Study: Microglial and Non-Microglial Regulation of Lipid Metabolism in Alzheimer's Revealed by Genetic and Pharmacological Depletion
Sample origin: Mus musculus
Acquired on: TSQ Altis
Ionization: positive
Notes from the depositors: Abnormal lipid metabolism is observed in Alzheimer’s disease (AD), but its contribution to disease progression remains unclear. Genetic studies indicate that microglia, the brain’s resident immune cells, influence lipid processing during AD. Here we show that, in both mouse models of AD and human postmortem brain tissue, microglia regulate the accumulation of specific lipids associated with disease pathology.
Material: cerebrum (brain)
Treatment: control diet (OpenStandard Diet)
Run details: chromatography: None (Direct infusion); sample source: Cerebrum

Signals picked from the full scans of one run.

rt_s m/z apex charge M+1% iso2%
5 884.8 5.4e5 - - -
5 898.9 2.5e5 - - -
7 609.5 2.8e5 - - -
7 854.9 2.3e5 - - -
8 690.6 4.8e5 - - -
9 975.7 3.2e5 - - -
9 933.6 2.0e5 - - -
9 549.8 1.8e5 - - -
10 894.1 2.4e5 - - -
10 510.7 2.4e5 - - -
10 975.0 2.4e5 - - -
10 883.0 2.2e5 - - -
10 636.9 2.2e5 - - -
10 946.6 2.0e5 - - -
10 637.9 1.6e5 - - -
11 651.3 5.3e5 - - -
11 674.7 4.3e5 - - -
11 897.3 3.5e5 - - -
11 552.7 3.1e5 - - -
11 704.5 2.9e5 - - -
11 857.0 2.2e5 - - -
11 952.3 2.1e5 - - -
11 513.6 1.5e5 - - -
12 865.3 4.4e5 - - -
12 956.8 2.6e5 - - -
12 869.4 2.5e5 - - -
12 966.8 2.1e5 - - -
12 873.0 2.1e5 - - -
12 892.1 2.0e5 - - -
13 687.6 1.2e6 - - -
13 745.7 5.0e5 - - -
13 827.3 3.0e5 - - -
13 644.6 2.3e5 - - -
13 934.5 2.2e5 - - -
13 931.0 1.9e5 - - -
13 973.2 1.8e5 - - -
14 914.9 7.6e5 - - -
14 924.4 2.1e5 - - -
14 874.9 2.1e5 - - -
14 988.2 2.0e5 - - -
14 556.2 1.4e5 - - -
15 897.7 3.4e5 - - -
15 946.7 2.7e5 - - -
15 971.2 2.3e5 - - -
15 610.9 1.9e5 - - -
16 615.4 1.9e6 - - -
16 616.3 1.2e6 - - -
16 932.7 2.0e5 - - -
16 558.8 1.9e5 - - -
16 609.2 1.9e5 - - -
16 994.3 1.6e5 - - -
17 583.1 5.8e5 - - -
17 888.5 5.2e5 - - -
17 644.5 4.6e5 - - -
17 657.7 2.9e5 - - -
17 940.1 2.9e5 - - -
17 715.1 2.6e5 - - -
17 912.6 2.4e5 - - -
17 662.7 2.4e5 - - -
17 868.3 2.3e5 - - -
17 918.3 1.9e5 - - -
17 678.1 1.4e5 - - -
18 727.6 5.8e5 - - -
18 672.7 3.6e5 - - -
18 877.1 3.4e5 - - -
18 729.2 2.9e5 - - -
18 996.0 2.1e5 - - -
18 880.3 2.1e5 - - -
18 939.1 2.1e5 - - -
18 565.0 2.0e5 - - -
19 960.2 2.3e5 - - -
19 690.2 2.2e5 - - -
19 642.0 1.6e5 - - -
19 607.0 1.3e5 - - -
20 667.5 4.6e5 - - -
20 922.1 3.0e5 - - -
20 705.5 2.9e5 - - -
20 607.4 2.8e5 - - -
20 608.5 1.8e5 - - -
20 920.3 1.7e5 - - -
20 568.7 1.3e5 - - -
21 613.1 3.2e5 - - -
21 824.0 2.6e5 - - -
21 893.7 2.4e5 - - -
21 901.3 2.0e5 - - -
21 622.7 1.5e5 - - -
22 674.9 4.2e5 - - -
22 944.0 2.6e5 - - -
22 942.0 2.5e5 - - -
22 587.7 2.3e5 - - -
22 953.9 2.1e5 - - -
22 870.2 2.1e5 - - -
22 972.6 2.1e5 - - -
23 972.9 3.2e5 - - -
23 592.0 3.1e5 - - -
23 865.1 2.4e5 - - -
23 963.6 2.1e5 - - -
23 964.7 2.1e5 - - -
23 966.0 2.1e5 - - -
23 552.3 1.5e5 - - -
24 968.5 2.3e5 - - -
24 907.1 2.3e5 - - -
24 826.2 2.2e5 - - -
24 980.3 2.0e5 - - -
24 634.9 1.7e5 - - -
25 511.3 6.5e5 - - -
25 778.9 3.3e5 - - -
25 901.7 3.3e5 - - -
25 970.1 2.5e5 - - -
25 993.7 2.1e5 - - -
25 931.0 2.1e5 - - -
25 667.9 1.9e5 - - -
26 688.0 4.1e5 - - -
26 639.0 3.0e5 - - -
26 944.3 2.5e5 - - -
26 867.3 2.3e5 - - -
26 888.4 2.3e5 1 86 -
26 667.1 2.2e5 - - -
26 650.1 1.6e5 - - -
26 511.9 1.6e5 - - -
27 884.2 2.7e5 - - -
27 929.6 2.6e5 1 90 -
27 887.2 2.4e5 - - -
27 934.8 2.3e5 - - -
27 923.9 1.9e5 - - -
27 993.3 1.7e5 - - -
28 670.3 3.7e5 - - -
28 594.2 3.1e5 - - -
28 869.3 2.5e5 - - -
28 936.4 2.0e5 - - -
28 990.6 2.0e5 - - -
28 655.1 1.8e5 - - -
28 553.8 1.5e5 - - -
28 556.4 1.4e5 - - -
29 748.0 4.1e5 - - -
29 587.0 2.3e5 - - -
29 862.4 2.2e5 - - -
29 947.9 1.9e5 - - -
30 827.4 4.5e5 - - -
30 941.7 3.2e5 - - -
30 903.7 3.1e5 - - -
30 714.7 2.6e5 - - -
30 728.8 2.2e5 - - -
30 891.2 1.9e5 - - -
30 954.7 1.9e5 - - -
30 685.2 1.8e5 - - -
31 686.4 4.2e5 - - -
31 881.8 3.5e5 - - -
31 964.1 3.3e5 - - -
31 873.7 2.6e5 - - -
31 686.8 2.5e5 - - -
31 881.1 2.5e5 - - -
31 971.4 2.4e5 - - -
31 523.0 2.1e5 - - -
31 950.0 2.0e5 - - -
31 624.9 1.9e5 - - -
31 858.2 1.9e5 - - -
31 879.1 1.7e5 - - -
32 649.5 4.2e5 - - -
32 616.5 3.1e5 - - -
32 703.0 2.9e5 - - -
32 972.0 2.8e5 - - -
32 937.4 2.5e5 - - -
32 909.8 2.4e5 - - -
32 923.5 2.2e5 - - -
32 955.1 2.1e5 - - -
32 959.3 2.1e5 - - -
32 934.6 2.1e5 - - -
32 569.9 1.8e5 - - -
33 894.0 2.5e5 - - -
33 935.4 2.4e5 - - -
33 928.7 2.3e5 - - -
33 701.2 2.2e5 - - -
33 987.0 1.8e5 - - -
33 706.1 1.8e5 - - -
33 903.1 1.8e5 - - -
34 531.4 7.3e5 - - -
34 950.7 3.1e5 - - -
34 956.8 2.4e5 - - -
34 924.8 2.2e5 - - -
34 557.4 2.2e5 - - -
34 671.9 1.7e5 - - -
35 826.6 7.1e5 - - -
35 891.4 2.6e5 - - -
35 917.4 2.5e5 - - -
35 996.5 2.5e5 - - -
35 901.2 2.2e5 - - -
35 938.3 2.1e5 - - -
35 560.2 1.8e5 - - -
35 566.2 1.4e5 - - -
36 671.5 5.7e5 1 51 -
36 713.8 2.9e5 - - -
36 997.9 2.5e5 - - -
36 618.5 2.4e5 - - -
36 559.1 2.4e5 - - -
36 719.9 2.3e5 - - -
36 876.0 2.2e5 - - -
36 963.1 2.2e5 - - -
36 668.2 2.0e5 - - -
36 704.9 2.0e5 - - -
36 986.6 2.0e5 - - -
36 990.1 1.9e5 - - -
36 880.0 1.9e5 - - -
36 825.8 1.8e5 - - -
36 985.2 1.7e5 - - -
36 555.0 1.7e5 - - -
37 611.4 4.2e5 - - -
37 981.5 2.6e5 - - -
37 929.3 2.5e5 - - -
37 677.7 2.3e5 - - -
37 965.4 2.0e5 - - -
37 910.1 1.9e5 - - -
37 948.3 1.8e5 1 76 -
37 642.5 1.8e5 - - -
37 540.4 1.5e5 - - -
38 887.6 7.2e5 - - -
38 582.4 4.4e5 - - -
38 902.7 2.4e5 - - -
38 980.6 2.2e5 - - -
38 672.4 2.1e5 - - -
38 987.3 1.9e5 - - -
38 853.4 1.6e5 - - -
39 711.2 3.5e5 - - -
39 936.8 3.4e5 - - -
39 620.5 3.0e5 - - -
39 623.6 3.0e5 - - -
39 621.8 2.7e5 - - -
39 973.9 2.7e5 - - -
39 984.1 2.5e5 - - -
39 967.9 2.5e5 - - -
39 940.4 2.4e5 - - -
39 951.1 2.3e5 - - -
39 963.4 2.2e5 1 82 -
39 664.5 2.0e5 - - -
39 636.6 1.8e5 - - -
39 608.0 1.5e5 - - -
39 882.3 1.4e5 - - -
40 553.3 1.5e6 - - -
40 907.8 3.2e5 - - -
40 552.5 2.8e5 - - -
40 921.2 2.7e5 - - -
40 985.8 2.6e5 - - -
40 955.5 2.4e5 - - -
40 991.0 2.3e5 - - -
40 948.7 2.3e5 - - -
40 572.7 2.3e5 - - -
40 642.9 2.2e5 - - -
40 594.4 2.1e5 - - -
40 936.0 2.0e5 - - -
40 953.8 2.0e5 - - -
40 926.0 1.9e5 - - -
40 950.4 1.9e5 - - -
40 884.2 1.8e5 - - -
41 674.3 5.4e5 - - -
41 749.3 4.6e5 - - -
41 715.2 4.2e5 - - -
41 912.0 3.6e5 1 88 -
41 893.6 2.4e5 - - -
41 698.7 2.3e5 - - -
41 947.0 1.9e5 - - -
41 976.1 1.8e5 1 96 -
41 592.1 1.5e5 - - -
41 564.9 1.5e5 - - -
42 748.1 3.3e5 - - -
42 880.6 2.7e5 - - -
42 894.5 2.7e5 - - -
42 640.8 1.9e5 - - -
42 924.6 1.9e5 - - -
43 971.7 5.6e5 - - -
43 904.6 2.7e5 - - -
43 902.9 2.4e5 - - -
43 979.8 2.3e5 - - -
43 931.9 2.2e5 - - -
43 976.5 2.1e5 1 83 -
43 910.4 2.0e5 - - -
43 553.7 2.0e5 - - -
43 967.0 1.9e5 - - -
43 975.5 1.8e5 - - -
44 914.8 4.1e5 - - -
44 729.7 3.1e5 - - -
44 905.7 2.9e5 - - -
44 966.6 2.3e5 - - -
44 622.8 2.1e5 - - -
44 544.1 1.3e5 - - -
45 720.7 5.2e5 - - -
45 895.7 5.2e5 - - -
45 857.7 3.7e5 - - -
45 986.3 2.9e5 - - -
45 719.9 2.7e5 - - -
45 958.4 2.2e5 - - -
45 859.3 1.9e5 - - -
45 891.0 1.8e5 - - -
45 662.9 1.8e5 - - -
46 589.4 7.5e5 1 39 -
46 942.6 3.4e5 1 66 -
46 853.6 2.9e5 - - -
46 591.2 2.9e5 - - -
46 969.6 2.7e5 - - -
46 939.9 2.4e5 - - -
46 885.1 2.3e5 - - -
46 893.2 2.2e5 - - -
46 933.8 2.2e5 - - -
46 628.6 2.2e5 - - -
46 889.2 2.1e5 - - -
46 957.4 2.1e5 - - -
46 609.4 2.0e5 - - -
46 920.2 1.9e5 - - -
46 938.0 1.9e5 - - -
46 561.9 1.8e5 - - -
47 944.8 4.0e5 - - -
47 667.2 3.9e5 - - -
47 539.1 3.3e5 - - -
47 988.3 2.5e5 - - -
47 966.2 1.6e5 - - -
48 701.6 9.0e5 - - -
48 862.6 5.8e5 - - -
48 523.4 4.8e5 1 42 -
48 919.5 2.5e5 - - -
48 657.8 2.4e5 - - -
48 864.0 2.4e5 - - -
48 647.0 2.3e5 - - -
48 943.0 2.2e5 - - -
48 956.0 2.2e5 - - -
48 991.7 2.0e5 - - -
49 859.8 5.4e5 - - -
49 677.5 5.0e5 - - -
49 676.7 4.0e5 - - -
49 828.6 3.8e5 - - -
49 929.8 2.6e5 - - -
49 911.7 2.6e5 - - -
49 903.4 2.5e5 - - -
49 949.6 2.3e5 - - -
49 926.8 2.3e5 - - -
49 664.9 1.8e5 - - -
49 963.8 1.8e5 - - -
49 904.0 1.7e5 - - -
49 952.4 1.7e5 - - -
49 626.0 1.4e5 - - -
49 592.5 1.4e5 - - -
50 674.7 3.5e5 - - -
50 727.3 2.6e5 - - -
50 927.5 2.5e5 - - -
50 924.2 2.3e5 - - -
50 686.4 2.3e5 - - -
50 988.6 2.3e5 - - -
50 666.5 2.2e5 - - -
50 595.0 2.1e5 - - -
50 941.2 2.1e5 - - -
50 877.2 1.2e5 - - -
51 731.6 8.9e5 - - -
51 600.5 8.6e5 - - -
51 892.6 5.5e5 - - -
51 890.5 2.3e5 - - -
51 934.5 2.2e5 1 94 -
51 953.4 2.1e5 - - -
51 665.4 2.0e5 - - -
51 965.3 2.0e5 - - -
51 636.2 2.0e5 - - -
51 592.1 1.4e5 - - -
52 659.6 2.3e6 - - -
52 717.2 3.8e5 - - -
52 565.4 2.9e5 - - -
52 911.2 2.5e5 - - -
52 996.1 2.4e5 - - -
52 652.8 2.2e5 - - -
52 993.3 1.9e5 - - -
52 611.6 1.8e5 - - -
52 672.4 1.7e5 - - -
52 542.3 1.4e5 - - -
53 894.7 2.6e5 - - -
53 872.1 2.5e5 - - -
53 704.6 2.4e5 - - -
53 714.5 2.2e5 - - -
53 951.3 2.1e5 - - -
53 973.3 1.9e5 - - -
53 636.5 1.9e5 - - -
53 956.7 1.9e5 - - -
53 650.1 1.8e5 - - -
53 578.5 1.4e5 - - -
54 627.4 9.5e5 - - -
54 722.6 5.2e5 - - -
54 515.2 4.9e5 - - -
54 987.0 2.6e5 - - -
54 514.5 2.4e5 - - -
54 655.3 2.1e5 - - -
54 638.5 2.0e5 - - -
54 993.9 2.0e5 - - -
54 637.5 1.9e5 - - -
54 651.8 1.8e5 - - -
54 642.3 1.8e5 - - -
54 625.1 1.7e5 - - -
54 650.8 1.7e5 - - -
54 608.4 1.6e5 - - -
54 556.2 1.4e5 - - -
55 733.6 4.8e5 - - -
55 716.7 3.6e5 - - -
55 972.8 2.9e5 - - -
55 936.4 2.7e5 - - -
55 616.5 2.5e5 - - -
55 853.9 2.5e5 - - -
